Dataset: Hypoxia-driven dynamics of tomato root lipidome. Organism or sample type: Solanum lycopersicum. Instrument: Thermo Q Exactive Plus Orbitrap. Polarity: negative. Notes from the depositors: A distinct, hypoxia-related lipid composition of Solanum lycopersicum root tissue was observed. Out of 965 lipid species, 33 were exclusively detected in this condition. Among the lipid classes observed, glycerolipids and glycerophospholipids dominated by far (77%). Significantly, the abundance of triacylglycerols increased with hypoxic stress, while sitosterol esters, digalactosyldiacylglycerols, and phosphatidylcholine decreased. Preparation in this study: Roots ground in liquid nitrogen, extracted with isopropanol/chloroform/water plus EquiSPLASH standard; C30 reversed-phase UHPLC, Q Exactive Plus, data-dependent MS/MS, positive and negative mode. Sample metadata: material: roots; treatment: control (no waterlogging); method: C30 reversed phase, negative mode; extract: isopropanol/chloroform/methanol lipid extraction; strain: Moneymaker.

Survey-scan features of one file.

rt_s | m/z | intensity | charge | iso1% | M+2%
1232 | 200.8581 | 7.8e4 | - | - | -
1232 | 336.8556 | 7.4e4 | - | - | -
1232 | 180.9723 | 7.1e4 | - | - | -
1232 | 100.9447 | 6.5e4 | - | - | -
1232 | 158.8920 | 6.1e4 | - | - | -
1232 | 294.9502 | 5.7e4 | - | - | -
1234 | 131.9143 | 1.3e5 | - | - | -
1235 | 224.8798 | 1.6e5 | - | - | -
1235 | 146.9206 | 1.1e5 | - | - | -
1235 | 156.8937 | 7.4e4 | - | - | -
1236 | 113.9248 | 3.3e5 | - | - | -
1236 | 912.6698 | 2.4e5 | 1 | 60 | 18
1236 | 113.0223 | 2.0e5 | - | - | -
1236 | 112.9801 | 1.9e5 | - | - | -
1236 | 884.6383 | 1.2e5 | - | - | -
1236 | 197.9624 | 9.3e4 | - | - | -
1236 | 143.0702 | 7.6e4 | - | - | -
1236 | 118.9351 | 7.0e4 | - | - | -
1237 | 134.9205 | 6.9e4 | - | - | -
1238 | 885.6422 | 7.4e4 | - | - | -
1239 | 117.9350 | 4.0e5 | - | - | -
1240 | 160.9173 | 1.5e5 | - | - | -
1240 | 138.0184 | 1.4e5 | - | - | -
1241 | 113.9248 | 2.7e5 | - | - | -
1241 | 136.8904 | 7.9e4 | - | - | -
1243 | 112.9443 | 1.4e5 | - | - | -
1243 | 680.6177 | 1.2e5 | 1 | 45 | 14
1243 | 743.6158 | 1.0e5 | 1 | 46 | -
1243 | 160.9782 | 7.1e4 | - | - | -
1244 | 113.0231 | 2.2e5 | - | - | -
1244 | 112.9808 | 1.9e5 | - | - | -
1244 | 112.9803 | 1.8e5 | - | - | -
1244 | 716.5967 | 7.1e4 | 1 | 56 | 40
1246 | 113.0217 | 6.6e4 | - | - | -
1249 | 113.0240 | 1.0e5 | - | - | -
1249 | 112.9455 | 1.7e5 | - | - | -
1251 | 112.9802 | 1.5e5 | - | - | -
1254 | 884.6856 | 1.2e5 | - | - | -
1256 | 113.9875 | 4.2e5 | - | - | -
1256 | 146.9224 | 1.1e5 | - | - | -
1256 | 885.6876 | 6.1e4 | - | - | -
1257 | 844.6393 | 7.5e4 | 1 | 32 | 9
1257 | 121.0281 | 1.5e5 | - | - | -
1257 | 112.9806 | 1.5e5 | - | - | -
1258 | 843.6356 | 1.2e5 | - | - | -
1260 | 228.9054 | 8.9e4 | - | - | -
1261 | 113.9875 | 4.4e5 | - | - | -
1261 | 113.0235 | 1.8e5 | - | - | -
1263 | 812.6174 | 3.4e5 | 1 | 53 | 15
1263 | 855.6354 | 2.1e5 | 1 | 56 | -
1263 | 146.9223 | 9.8e4 | - | - | -
1263 | 698.6306 | 9.0e4 | 1 | 47 | -
1263 | 766.6180 | 6.6e4 | 1 | 48 | -
1263 | 817.6202 | 6.1e4 | 1 | 79 | -
1264 | 112.9800 | 1.9e5 | - | - | -
1264 | 113.0220 | 9.2e4 | - | - | -
1267 | 149.9357 | 3.0e5 | - | - | -
1267 | 134.9205 | 6.3e4 | - | - | -
1268 | 113.9248 | 2.3e5 | - | - | -
1268 | 134.8934 | 1.8e5 | - | - | -
1269 | 118.9228 | 2.0e5 | - | - | -
1270 | 117.9349 | 3.8e5 | - | - | -
1270 | 778.6180 | 1.9e5 | 1 | 56 | -
1270 | 710.6306 | 1.8e5 | - | - | -
1270 | 121.0281 | 1.8e5 | - | - | -
1270 | 158.9898 | 1.0e5 | - | - | -
1270 | 290.8657 | 6.4e4 | - | - | -
1270 | 127.0386 | 5.7e4 | - | - | -
1271 | 257.9085 | 6.0e4 | - | - | -
1271 | 113.0230 | 2.5e5 | - | - | -
1271 | 711.6339 | 9.3e4 | 1 | 26 | -
1271 | 200.8581 | 5.6e4 | - | - | -
1271 | 222.8777 | 3.0e5 | - | - | -
1271 | 138.0184 | 1.5e5 | - | - | -
1271 | 221.8783 | 1.3e5 | - | - | -
1271 | 156.8937 | 8.2e4 | - | - | -
1271 | 210.9158 | 6.3e4 | - | - | -
1271 | 136.8904 | 6.2e4 | - | - | -
1271 | 206.8827 | 5.6e4 | - | - | -
1272 | 218.8774 | 1.1e5 | - | - | -
1273 | 336.8556 | 6.0e4 | - | - | -
1273 | 216.8791 | 1.8e5 | - | - | -
1273 | 188.8871 | 6.1e4 | - | - | -
1273 | 187.8879 | 6.0e4 | - | - | -
1274 | 220.8770 | 2.3e5 | - | - | -
1274 | 258.9007 | 1.5e5 | - | - | -
1274 | 112.9804 | 1.5e5 | - | - | -
1274 | 224.8798 | 1.4e5 | - | - | -
1274 | 197.9624 | 1.3e5 | - | - | -
1274 | 213.9101 | 1.2e5 | 1 | 14 | -
1274 | 162.8923 | 1.0e5 | - | - | -
1274 | 190.8875 | 9.1e4 | - | - | -
1274 | 159.8928 | 7.3e4 | - | - | -
1276 | 145.9224 | 4.9e5 | 1 | 10 | -
1276 | 117.9349 | 4.2e5 | - | - | -
1276 | 219.8781 | 1.9e5 | - | - | -
1276 | 271.0160 | 1.7e5 | - | - | -
1276 | 261.9141 | 8.7e4 | - | - | -
1276 | 160.8916 | 8.1e4 | - | - | -
1276 | 184.8889 | 6.0e4 | 1 | 19 | -
